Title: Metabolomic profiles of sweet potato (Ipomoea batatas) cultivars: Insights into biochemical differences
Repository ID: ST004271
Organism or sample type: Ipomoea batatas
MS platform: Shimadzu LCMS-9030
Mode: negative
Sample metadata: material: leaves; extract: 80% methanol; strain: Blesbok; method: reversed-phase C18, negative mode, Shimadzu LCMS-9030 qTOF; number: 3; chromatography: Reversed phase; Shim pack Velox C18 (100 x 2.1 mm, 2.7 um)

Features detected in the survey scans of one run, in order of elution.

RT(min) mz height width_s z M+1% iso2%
6.26 740.3636 1.2e3 8 - - -
6.26 724.8315 1.1e3 6 2 82 -
6.26 718.4222 1.0e3 2 - - -
6.26 792.3057 9.9e2 12 - - -
6.26 806.3233 2.5e3 15 - - -
6.26 792.3632 1.0e3 15 - - -
6.27 723.4780 2.6e3 1 - - -
6.27 765.3923 2.4e3 13 1 44 -
6.27 724.2016 2.3e3 7 - - -
6.27 983.5618 1.0e3 6 - - -
6.27 724.6998 9.1e2 6 - - -
6.27 713.4999 1.2e3 8 - - -
6.27 714.5006 1.1e3 3 - - -
6.27 676.2753 1.0e3 2 3 129 -
6.27 677.2544 9.2e2 2 - - -
6.27 721.6451 3.5e3 7 - - -
6.27 808.4739 3.2e3 3 - - -
6.27 787.3506 1.7e3 14 - - -
6.27 723.7654 1.3e3 3 - - -
6.27 774.2853 1.2e3 15 - - -
6.28 789.5051 1.7e3 2 - - -
6.28 675.2603 1.4e3 1 - - -
6.28 721.1949 1.1e3 1 - - -
6.28 971.5968 9.6e2 4 - - -
6.28 724.2956 3.3e3 1 - - -
6.28 796.3041 1.7e3 16 - - -
6.28 675.2504 1.4e3 3 - - -
6.29 712.4916 1.6e3 1 - - -
6.29 675.9462 1.1e3 3 - - -
6.29 758.2840 9.4e2 12 - - -
6.29 753.2199 9.2e2 5 - - -
6.30 790.1763 1.2e3 5 - - -
6.30 789.5169 1.1e3 2 - - -
6.30 721.2452 9.5e2 1 - - -
6.30 295.2282 2.8e3 4 1 30 -
6.30 791.3028 2.2e3 16 - - -
6.30 703.2279 1.9e3 5 1 66 36
6.30 721.7430 1.7e3 2 - - -
6.30 770.2860 9.1e2 3 - - -
6.31 781.3238 1.6e3 18 - - -
6.31 712.5063 1.1e3 2 - - -
6.31 676.2244 9.1e2 2 - - -
6.31 789.1749 1.4e3 5 3 115 -
6.31 545.2980 9.5e2 4 - - -
6.32 547.2693 9.6e2 4 - - -
6.32 780.3287 1.6e3 16 - - -
6.34 808.4781 2.4e3 6 - - -
6.34 809.4630 1.5e3 3 - - -
6.34 677.1351 1.3e3 3 - - -
6.34 721.2108 9.4e2 2 - - -
6.34 723.5726 2.8e3 5 - - -
6.34 713.4621 1.1e3 5 - - -
6.34 675.2051 9.3e2 3 - - -
6.34 807.6097 9.2e2 2 - - -
6.35 676.4934 1.6e3 2 - - -
6.35 841.3259 1.5e3 17 - - -
6.35 397.0435 1.2e3 3 - - -
6.35 675.5914 1.1e3 1 1 61 -
6.35 712.5326 2.4e3 1 - - -
6.35 711.4814 1.8e3 6 - - -
6.36 857.3423 2.9e3 17 - - -
6.36 675.2826 1.4e3 1 - - -
6.36 808.4483 1.3e3 2 - - -
6.37 721.2875 1.8e3 4 - - -
6.37 712.5111 1.4e3 4 - - -
6.37 723.7958 2.6e3 7 - - -
6.37 676.5340 1.4e3 4 - - -
6.37 711.4644 9.7e2 2 - - -
6.38 676.5166 2.4e3 2 - - -
6.38 858.3456 1.3e3 17 - - -
6.38 675.5301 2.9e3 2 - - -
6.38 723.7695 1.7e3 3 - - -
6.38 724.8671 1.1e3 4 - - -
6.38 395.2446 9.4e2 7 - - -
6.39 675.2160 1.6e3 1 - - -
6.39 716.3485 1.0e3 4 - - -
6.39 721.8579 2.1e3 2 - - -
6.39 675.4903 1.8e3 1 - - -
6.39 721.7429 1.4e3 2 - - -
6.39 563.2544 2.6e3 10 - - -
6.39 808.4690 1.8e3 3 - - -
6.39 712.4690 1.1e3 4 - - -
6.40 721.2566 1.1e3 2 - - -
6.41 676.4982 1.8e3 2 - - -
6.41 721.6373 1.4e3 3 - - -
6.41 724.2347 9.6e2 2 - - -
6.41 564.2569 9.6e2 6 - - -
6.41 722.0053 1.8e3 2 - - -
6.41 675.5475 1.4e3 3 - - -
6.42 529.2937 1.2e3 7 - - -
6.42 724.2954 1.1e3 3 - - -
6.42 808.5059 1.1e3 1 - - -
6.42 805.1706 1.1e3 5 - - -
6.42 711.5199 9.8e2 2 - - -
6.42 793.4655 1.0e3 2 - - -
6.43 736.2418 1.6e3 7 - - -
6.43 723.4793 9.0e2 2 - - -
6.43 721.8731 1.7e3 1 - - -
6.43 676.5303 9.3e2 1 - - -
6.44 722.2956 2.5e3 1 2 94 -
6.45 822.1876 1.9e3 4 - - -
6.45 551.2541 1.4e3 3 - - -
6.45 722.2515 1.1e3 2 - - -
6.45 391.2603 9.5e2 7 - - -
6.45 337.1430 2.2e3 2 1 30 51
6.45 591.2596 1.7e3 7 - - -
6.46 721.6626 1.8e3 2 - - -
6.46 721.9494 1.6e3 1 - - -
6.46 725.2037 1.1e3 7 - - -
6.46 722.3196 1.0e3 2 - - -
6.46 627.2128 8.9e2 4 - - -
6.46 560.0224 1.1e3 1 - - -
6.46 559.5610 2.0e3 4 - - -
6.46 301.1663 1.5e3 3 - - -
6.47 685.2896 1.2e3 6 - - -
6.47 723.1318 9.1e2 2 - - -
6.48 721.4954 1.3e3 3 - - -
6.49 551.4054 2.0e3 5 - - -
6.49 562.0943 1.3e3 2 - - -
6.49 559.7245 2.8e3 7 - - -
6.49 779.4650 1.8e3 6 - - -
6.49 562.9148 1.3e3 2 - - -
6.49 556.8042 1.2e3 1 - - -
6.49 612.2327 1.1e3 4 - - -
6.49 562.3969 1.0e3 5 - - -
6.49 563.0750 9.4e2 13 - - -
6.49 661.2392 9.3e2 6 - - -
6.49 561.0694 3.0e3 7 - - -
6.49 560.0839 3.0e3 14 - - -
6.49 561.1072 2.5e3 6 1 53 -
6.49 561.5826 1.8e3 6 - - -
6.50 603.3392 2.7e3 7 - - -
6.50 277.1526 2.6e3 2 - - -
6.50 559.7600 2.4e3 4 - - -
6.50 561.5507 1.8e3 6 - - -
6.50 497.2530 1.8e3 11 - - -
6.50 561.8739 1.6e3 7 - - -
6.50 561.8131 1.4e3 6 - - -
6.50 557.7219 1.2e3 2 - - -
6.50 550.9107 1.1e3 1 - - -
6.50 721.5225 3.3e3 2 - - -
6.50 560.8100 3.3e3 7 3 66 -
6.50 560.7230 3.2e3 6 - - -
6.50 560.7811 2.5e3 11 - - -
6.50 562.0066 2.1e3 6 1 52 -
6.50 550.4020 1.3e3 2 - - -
6.50 563.4860 1.3e3 5 - - -
6.50 552.4119 1.2e3 1 - - -
6.50 557.1119 1.1e3 2 - - -
6.50 556.9631 1.0e3 1 - - -
6.50 550.1700 9.5e2 2 - - -
6.50 561.0360 3.6e3 6 1 44 27
6.50 559.7466 2.0e3 3 - - -
6.50 562.4284 1.8e3 12 1 40 -
6.50 562.0683 1.7e3 6 - - -
6.50 721.5092 1.5e3 2 - - -
6.50 562.9518 1.4e3 4 - - -
6.50 559.0609 1.1e3 3 - - -
6.50 780.4696 9.8e2 6 - - -
6.50 551.9227 9.1e2 2 - - -
6.50 556.7259 9.0e2 3 2 67 -
6.51 560.5869 3.6e3 5 3 109 -
6.51 562.4625 2.6e3 13 - - -
6.51 562.5421 1.6e3 6 3 57 -
6.51 549.8074 9.8e2 2 - - -
6.51 683.2206 9.5e2 13 - - -
6.51 560.9510 3.6e3 6 - - -
6.51 560.7538 3.0e3 7 2 64 -
6.51 515.3144 2.7e3 6 - - -
6.51 551.4352 1.9e3 6 1 38 -
6.51 561.6223 1.6e3 2 1 40 -
6.51 561.7804 1.4e3 5 - - -
6.51 407.2634 9.7e2 5 - - -
6.51 562.5811 9.6e2 9 - - -
6.52 560.6420 2.9e3 6 - - -
6.52 503.2979 2.7e3 6 - - -
6.52 561.8966 2.4e3 5 - - -
6.52 561.9760 1.9e3 7 1 58 36
6.52 596.2309 1.6e3 6 - - -
6.52 253.0932 1.4e3 7 - - -
6.52 266.1516 1.3e3 9 - - -
6.52 721.4939 1.3e3 3 - - -
6.52 604.3427 1.1e3 7 - - -
6.52 557.0744 1.0e3 2 - - -
6.52 563.5306 9.2e2 7 - - -
6.52 278.2208 2.7e3 13 - - -
6.52 562.5001 1.7e3 7 - - -
6.52 625.2989 1.4e3 6 - - -
6.52 643.2443 1.2e3 3 - - -
6.52 550.6792 1.0e3 3 - - -
6.52 562.1423 9.5e2 7 - - -
6.52 406.2607 2.7e3 6 - - -
6.53 564.3293 1.3e3 2 - - -
6.53 550.3954 1.3e3 2 - - -
6.53 550.7996 9.4e2 4 - - -
6.53 721.5065 1.9e3 1 - - -
6.54 558.9298 9.1e2 4 - - -
6.54 725.2117 1.4e3 3 - - -
6.55 561.8459 2.2e3 6 - - -
6.55 554.2883 1.3e3 11 - - -
